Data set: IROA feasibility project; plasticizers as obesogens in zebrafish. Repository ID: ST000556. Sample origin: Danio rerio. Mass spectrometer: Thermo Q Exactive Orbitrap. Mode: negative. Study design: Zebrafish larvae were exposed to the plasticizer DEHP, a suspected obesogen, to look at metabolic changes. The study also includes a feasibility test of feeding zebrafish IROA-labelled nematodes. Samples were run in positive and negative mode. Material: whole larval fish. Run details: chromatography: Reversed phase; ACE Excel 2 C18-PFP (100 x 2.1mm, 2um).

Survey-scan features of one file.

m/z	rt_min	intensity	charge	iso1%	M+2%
98.024	8.81	2.3e4	-	-	-
92.025	8.82	3.2e4	-	-	-
89.024	8.82	2.8e4	-	-	-
347.135	8.83	2.9e4	1	20	-
387.203	8.83	2.1e4	-	-	-
305.161	8.83	4.4e4	1	15	-
185.082	8.84	3.0e4	-	-	-
155.071	8.84	2.8e4	-	-	-
192.067	8.85	1.1e5	1	11	-
198.086	8.85	5.9e4	-	-	-
201.077	8.87	6.9e4	1	8	-
200.129	8.88	5.1e4	1	14	-
201.114	8.88	2.8e4	-	-	-
175.959	8.89	8.4e4	-	-	-
329.122	8.90	2.3e4	-	-	-
236.093	8.90	2.2e4	-	-	-
231.124	8.91	2.2e4	-	-	-
162.019	8.91	2.8e4	-	-	-
88.003	8.93	7.8e4	-	-	-
317.161	8.93	5.9e4	1	17	-
262.112	8.93	2.9e4	1	16	-
112.989	8.93	4.9e4	-	-	-
361.224	8.94	5.1e4	1	24	-
232.915	8.97	2.8e4	-	-	-
166.924	8.98	5.2e4	-	-	-
151.040	8.98	2.7e4	-	-	-
164.957	8.99	5.7e4	-	-	-
300.998	9.00	2.9e4	1	8	-
229.107	9.00	3.5e4	1	6	-
231.124	9.00	3.4e4	1	14	-
87.008	9.02	3.6e4	-	-	-
333.154	9.02	3.0e4	1	17	-
173.082	9.02	5.3e4	1	10	-
305.161	9.05	2.9e4	1	9	-
155.071	9.05	2.2e4	-	-	-
149.024	9.07	3.2e4	-	-	-
310.930	9.08	6.8e4	-	-	-
85.004	9.08	1.5e5	-	-	-
199.097	9.09	1.1e5	1	11	-
92.025	9.11	3.4e4	-	-	-
375.201	9.12	2.4e4	1	24	-
92.025	9.13	3.1e4	-	-	-
272.125	9.15	4.3e4	-	-	-
113.035	9.15	2.4e4	-	-	-
231.077	9.15	3.5e4	1	23	-
241.110	9.15	3.5e4	-	-	-
310.102	9.15	3.2e4	-	-	-
305.161	9.16	4.2e4	-	-	-
363.202	9.17	2.8e4	-	-	-
164.035	9.18	2.8e4	-	-	-
321.154	9.19	2.2e4	1	22	-
333.154	9.20	2.4e4	-	-	-
319.131	9.20	1.3e5	1	19	3
112.989	9.20	5.2e4	-	-	-
243.124	9.22	5.8e4	1	14	-
253.145	9.23	2.4e4	-	-	-
271.050	9.23	7.9e4	1	13	-
277.067	9.23	6.0e4	1	12	-
92.025	9.23	3.0e4	-	-	-
125.097	9.23	2.9e4	-	-	-
339.037	9.23	2.7e4	-	-	-
243.033	9.23	2.2e4	-	-	-
93.007	9.24	3.6e4	-	-	-
347.123	9.24	5.8e4	1	22	-
180.973	9.25	1.6e5	-	-	-
229.063	9.25	6.7e4	-	-	-
361.139	9.25	4.9e4	1	20	-
163.116	9.26	3.1e4	-	-	-
239.092	9.26	2.2e4	-	-	-
90.998	9.27	2.2e4	-	-	-
145.087	9.30	6.7e4	1	10	-
171.103	9.30	4.3e4	1	6	-
179.035	9.31	3.5e4	-	-	-
88.003	9.31	4.9e4	-	-	-
331.225	9.32	2.6e4	1	21	-
112.989	9.32	4.9e4	-	-	-
85.004	9.33	1.3e5	-	-	-
259.119	9.33	8.9e4	1	14	-
317.019	9.34	1.1e5	1	16	-
378.989	9.34	2.4e4	1	22	-
93.034	9.35	2.5e4	-	-	-
273.134	9.35	2.1e4	-	-	-
83.024	9.36	1.1e5	-	-	-
199.097	9.37	4.0e4	1	19	-
243.124	9.38	3.3e4	1	16	-
112.989	9.40	5.0e4	-	-	-
235.061	9.42	2.4e4	-	-	-
236.097	9.43	4.1e4	-	-	-
215.093	9.43	8.6e4	1	11	-
378.919	9.44	4.3e4	-	-	-
119.947	9.46	2.9e4	-	-	-
90.998	9.46	2.2e4	-	-	-
169.087	9.47	2.2e4	-	-	-
239.092	9.47	2.1e4	-	-	-
259.119	9.47	2.4e4	-	-	-
214.144	9.48	1.5e5	1	13	-
296.115	9.48	3.5e4	1	16	-
112.999	9.48	6.3e4	-	-	-
343.213	9.48	6.0e4	-	-	-
227.093	9.50	1.1e5	1	13	-
112.989	9.50	5.1e4	-	-	-
274.111	9.50	2.9e4	1	20	-
85.004	9.51	1.2e5	-	-	-
257.103	9.51	4.1e4	1	14	-
93.008	9.52	3.3e4	-	-	-
92.007	9.54	7.2e4	-	-	-
221.082	9.54	4.4e4	1	12	-
294.139	9.55	3.0e4	1	16	-
419.193	9.55	2.1e4	-	-	-
85.004	9.56	1.1e5	-	-	-
201.114	9.56	4.3e4	1	12	-
238.931	9.56	2.3e4	-	-	-
243.124	9.59	6.1e4	1	12	-
112.989	9.60	5.5e4	-	-	-
248.960	9.60	1.0e5	-	-	-
375.166	9.62	2.4e4	1	22	-
273.134	9.64	4.2e4	1	15	-
213.114	9.64	2.3e4	1	23	-
92.025	9.65	3.0e4	-	-	-
343.213	9.65	2.9e4	1	23	-
92.007	9.66	7.6e4	-	-	-
189.114	9.68	3.4e4	1	8	-
245.103	9.69	2.8e4	-	-	-
167.129	9.70	1.3e5	-	-	-
199.097	9.70	2.5e4	-	-	-
159.103	9.70	1.0e5	1	10	-
237.113	9.70	7.1e4	-	-	-
171.103	9.71	5.8e4	1	13	-
104.954	9.71	5.5e4	-	-	-
145.052	9.71	4.5e4	-	-	-
92.025	9.72	2.8e4	-	-	-
318.138	9.72	3.3e4	1	17	-
422.139	9.72	2.3e4	1	35	-
153.075	9.74	8.2e4	-	-	-
257.139	9.74	7.7e4	1	17	-
144.045	9.74	2.9e4	-	-	-
193.090	9.74	2.5e4	-	-	-
289.129	9.75	2.4e4	-	-	-
309.101	9.78	2.3e4	1	10	-
96.960	9.78	3.9e4	-	-	-
273.134	9.79	5.5e4	1	16	-
102.956	9.80	1.5e5	-	-	-
446.906	9.81	2.3e4	-	-	-
316.947	9.81	4.8e4	-	-	-
245.139	9.82	5.0e4	1	13	-
213.114	9.83	2.6e4	-	-	-
93.008	9.84	3.7e4	-	-	-
367.213	9.84	3.4e4	1	19	-
90.998	9.84	2.2e4	-	-	-
146.966	9.85	2.2e4	-	-	-
223.095	9.86	9.5e4	1	11	-
83.024	9.86	8.2e4	-	-	-
129.976	9.86	6.4e4	-	-	-
257.139	9.87	4.8e4	1	14	-
114.990	9.87	3.2e4	-	-	-
384.936	9.87	2.4e4	-	-	-
170.944	9.87	2.3e4	-	-	-
140.986	9.88	5.7e4	-	-	-
112.989	9.89	5.0e4	-	-	-
92.025	9.89	3.3e4	-	-	-
187.134	9.89	4.0e4	1	12	-
83.025	9.90	8.9e4	-	-	-
151.040	9.92	4.9e4	-	-	-
201.005	9.94	2.4e4	-	-	-
85.004	9.95	1.1e5	1	1	-
277.024	9.95	8.0e4	1	10	-
199.008	9.95	7.2e4	-	-	-
226.027	9.95	1.5e5	1	8	-
343.213	9.95	3.8e4	1	17	-
271.008	9.95	2.7e4	1	8	-
304.082	9.96	4.7e4	-	-	-
97.059	9.96	4.4e4	-	-	-
208.031	9.96	2.5e4	-	-	-
415.112	9.97	2.5e4	1	26	-
150.002	9.97	2.3e4	-	-	-
241.108	9.98	4.5e4	1	12	-
273.134	9.98	3.2e4	-	-	-
551.175	9.98	2.2e4	-	-	-
228.994	9.99	3.0e4	-	-	-
444.159	9.99	6.7e4	-	-	-
484.081	9.99	2.6e4	-	-	-
155.071	9.99	2.2e4	-	-	-
182.989	9.99	1.4e5	-	-	-
478.065	9.99	6.5e4	-	-	-
278.143	9.99	5.8e4	-	-	-
340.074	10.00	7.8e4	-	-	-
162.839	10.00	3.8e4	-	-	-
98.995	10.00	4.9e4	-	-	-
599.200	10.00	7.6e4	-	-	-
205.737	10.00	7.1e4	-	-	-
379.099	10.00	2.6e4	-	-	-
645.199	10.01	1.5e5	1	29	-
92.007	10.01	1.1e5	-	-	-
245.056	10.01	9.3e4	-	-	-
426.049	10.01	2.5e4	-	-	-
880.321	10.01	1.6e5	1	45	-
326.125	10.01	8.6e4	-	-	-
320.134	10.01	6.2e4	-	-	-
713.188	10.01	2.7e4	-	-	-
365.097	10.02	1.2e5	-	-	-
206.353	10.02	8.5e4	-	-	-
134.061	10.02	6.0e4	-	-	-
651.217	10.02	7.3e4	-	-	-
209.053	10.02	7.2e4	-	-	-
160.842	10.02	4.4e4	-	-	-
400.078	10.02	7.5e4	-	-	-
350.112	10.02	7.4e4	-	-	-
93.007	10.02	5.3e4	-	-	-
376.105	10.02	3.7e4	-	-	-
364.163	10.03	5.1e4	-	-	-
405.991	10.03	2.7e4	-	-	-
366.099	10.03	2.6e4	-	-	-
478.064	10.03	6.9e4	-	-	-
96.960	10.03	5.4e4	-	-	-
173.118	10.03	5.4e4	-	-	-
92.025	10.03	4.8e4	-	-	-
400.049	10.03	3.1e4	-	-	-
364.080	10.03	2.7e4	-	-	-
259.155	10.04	2.4e4	-	-	-
406.066	10.04	2.8e4	-	-	-
444.158	10.04	2.6e4	-	-	-
209.036	10.04	4.7e4	1	20	-
80.974	10.04	3.2e4	-	-	-
127.015	10.04	2.5e4	-	-	-
171.103	10.05	7.2e4	1	10	-
211.098	10.05	2.7e4	-	-	-
387.117	10.05	2.6e4	-	-	-
119.947	10.05	3.4e4	-	-	-
243.160	10.05	3.1e4	1	16	-
226.027	10.05	2.2e4	-	-	-
164.957	10.06	5.0e4	-	-	-
186.041	10.06	4.7e4	-	-	-
260.113	10.06	4.2e4	-	-	-
158.979	10.07	7.9e4	1	14	-
112.989	10.07	5.6e4	-	-	-
88.003	10.07	2.5e4	-	-	-
494.156	10.07	8.9e4	1	29	7
347.244	10.07	6.6e4	1	21	-
89.024	10.07	2.7e4	-	-	-
92.025	10.08	3.4e4	-	-	-
361.140	10.09	9.2e4	1	20	-
176.960	10.09	3.0e4	-	-	-
164.927	10.11	1.3e5	-	-	-
146.961	10.11	9.4e4	-	-	-
175.959	10.12	6.6e4	-	-	-
166.924	10.14	4.1e4	-	-	-
325.130	10.14	2.2e4	-	-	-
143.035	10.14	4.5e4	-	-	-
260.113	10.14	2.9e4	-	-	-
304.914	10.15	4.2e4	-	-	-
186.041	10.15	3.4e4	-	-	-
257.139	10.15	3.1e4	1	20	-
245.048	10.16	5.3e4	1	13	-
446.906	10.16	2.3e4	-	-	-
251.096	10.16	4.6e4	1	14	-
310.930	10.18	6.4e4	-	-	-
337.187	10.20	3.1e4	1	16	-
378.919	10.21	4.3e4	-	-	-
112.989	10.22	5.0e4	-	-	-
215.128	10.24	1.1e5	1	12	-
85.004	10.24	1.0e5	-	-	-
347.243	10.25	5.4e4	1	22	-
239.092	10.25	2.7e4	1	10	-
198.936	10.25	2.1e4	-	-	-
181.087	10.26	2.2e4	-	-	-
155.071	10.27	3.0e4	-	-	-
180.030	10.28	2.5e4	-	-	-
213.114	10.28	2.9e4	-	-	-
264.012	10.30	4.8e4	-	-	-
319.131	10.30	1.4e5	1	18	1
245.057	10.30	3.1e4	1	20	-
93.008	10.31	3.5e4	-	-	-
215.128	10.32	3.0e4	1	17	-
292.846	10.33	4.6e4	-	-	-
294.843	10.33	1.0e5	1	8	46
290.144	10.34	2.9e4	-	-	-
85.004	10.35	1.0e5	-	-	-
83.024	10.35	7.5e4	-	-	-
92.025	10.35	4.0e4	1	4	-
273.171	10.35	2.4e4	-	-	-
367.214	10.35	3.3e4	1	23	-
225.113	10.36	2.3e4	-	-	-
92.007	10.37	7.1e4	-	-	-
232.915	10.38	2.5e4	-	-	-
375.166	10.39	1.4e5	1	20	4
449.277	10.39	4.3e4	1	26	-
340.122	10.39	4.2e4	1	21	-
92.025	10.39	3.9e4	-	-	-
90.998	10.40	2.3e4	-	-	-
211.098	10.42	7.3e4	1	12	-
112.998	10.42	5.6e4	-	-	-
178.949	10.42	4.4e4	-	-	-
283.119	10.42	2.6e4	1	11	-
92.025	10.43	4.0e4	1	5	-
223.098	10.43	3.0e4	1	8	-
243.069	10.43	2.8e4	-	-	-
531.301	10.44	3.9e4	1	27	-
85.004	10.45	1.1e5	-	-	-
237.111	10.45	6.2e4	1	14	-
96.960	10.47	3.8e4	-	-	-
85.004	10.48	1.1e5	-	-	-
439.247	10.48	4.0e4	1	19	34
287.151	10.48	7.0e4	1	16	-
112.989	10.48	5.2e4	-	-	-
227.129	10.49	2.7e4	1	10	-
171.103	10.51	4.3e4	-	-	-
87.008	10.53	3.3e4	-	-	-
92.025	10.53	4.3e4	-	-	-
329.233	10.54	3.3e4	1	19	-
280.119	10.55	3.2e4	1	21	-
90.998	10.55	2.1e4	-	-	-
173.118	10.56	8.1e4	1	10	-
417.213	10.56	2.4e4	1	27	-
255.160	10.56	2.1e4	-	-	-
198.041	10.57	3.2e4	-	-	-
104.954	10.58	5.8e4	-	-	-
92.025	10.58	4.2e4	-	-	-
310.164	10.58	1.4e5	1	18	2
112.989	10.58	5.9e4	-	-	-
439.246	10.60	3.1e4	1	30	38
210.040	10.61	4.9e4	1	13	-
92.025	10.62	4.1e4	-	-	-
330.138	10.64	4.8e4	1	20	-
169.087	10.65	5.4e4	1	10	-
92.025	10.66	5.1e4	1	4	-
387.109	10.66	4.7e4	1	33	-
335.124	10.68	6.5e4	1	18	-
112.999	10.68	5.9e4	-	-	-
248.960	10.69	1.1e5	-	-	-
197.963	10.70	2.9e4	-	-	-
129.976	10.70	7.7e4	-	-	-
93.008	10.70	3.6e4	-	-	-
170.944	10.70	2.3e4	-	-	-
403.197	10.72	3.1e4	1	28	-
384.937	10.73	2.8e4	-	-	-
112.989	10.74	5.4e4	-	-	-
227.129	10.75	3.4e4	1	14	-
316.947	10.75	5.8e4	-	-	-
306.919	10.76	2.7e4	-	-	-
92.025	10.76	4.9e4	-	-	-
225.150	10.77	4.9e4	1	17	-
92.025	10.79	3.9e4	-	-	-
238.931	10.80	3.2e4	-	-	-
229.144	10.80	2.2e4	-	-	-
83.024	10.81	7.0e4	1	3	-
452.921	10.82	2.2e4	-	-	-
241.145	10.82	4.6e4	-	-	-
85.004	10.83	1.0e5	-	-	-
146.966	10.83	3.4e4	-	-	-
351.217	10.83	4.8e4	1	27	-
135.971	10.85	3.9e4	-	-	-
489.105	10.85	2.4e4	1	29	-
169.087	10.86	3.0e4	-	-	-
84.081	10.87	9.5e4	-	-	-
434.101	10.87	5.7e4	-	-	-
92.025	10.87	5.6e4	-	-	-
401.132	10.87	3.1e4	-	-	-
116.025	10.87	2.9e4	-	-	-
496.073	10.87	2.2e4	-	-	-
333.145	10.87	1.3e5	1	25	-
229.061	10.88	1.3e5	-	-	-
93.008	10.88	4.5e4	-	-	-
376.070	10.88	3.2e4	-	-	-
730.383	10.88	2.9e4	-	-	-
316.121	10.88	2.6e4	-	-	-
233.148	10.88	2.6e4	-	-	-
350.068	10.88	2.4e4	-	-	-
84.081	10.88	1.1e5	-	-	-
276.145	10.88	1.0e5	1	13	-
155.861	10.88	8.6e4	-	-	-
564.292	10.88	5.4e4	-	-	-
804.383	10.88	3.0e4	-	-	-
229.772	10.88	2.7e4	-	-	-
989.532	10.88	2.4e4	-	-	-
130.087	10.88	2.4e4	-	-	-
551.255	10.88	1.5e5	1	26	-
156.270	10.88	1.2e5	-	-	-
328.116	10.88	8.2e4	-	-	-
428.086	10.88	7.4e4	1	19	-
326.127	10.88	6.7e4	-	-	-
230.505	10.88	3.6e4	-	-	-
266.116	10.89	1.0e5	-	-	-
545.241	10.89	6.0e4	1	22	-
98.995	10.89	5.1e4	-	-	-
229.780	10.89	2.9e4	-	-	-
219.893	10.89	2.5e4	-	-	-
736.401	10.89	1.6e5	1	39	8
155.866	10.89	8.2e4	-	-	-
619.243	10.89	3.8e4	-	-	-
350.099	10.89	3.6e4	-	-	-
304.157	10.89	3.4e4	-	-	-
268.114	10.89	2.7e4	-	-	-
431.228	10.89	6.1e4	1	21	-
356.087	10.89	3.4e4	-	-	-
314.101	10.89	2.5e4	-	-	-
315.117	10.90	1.5e5	-	-	-
367.117	10.90	4.2e4	-	-	-
314.184	10.90	3.6e4	-	-	-
502.090	10.91	2.4e4	-	-	-
127.015	10.92	2.2e4	-	-	-
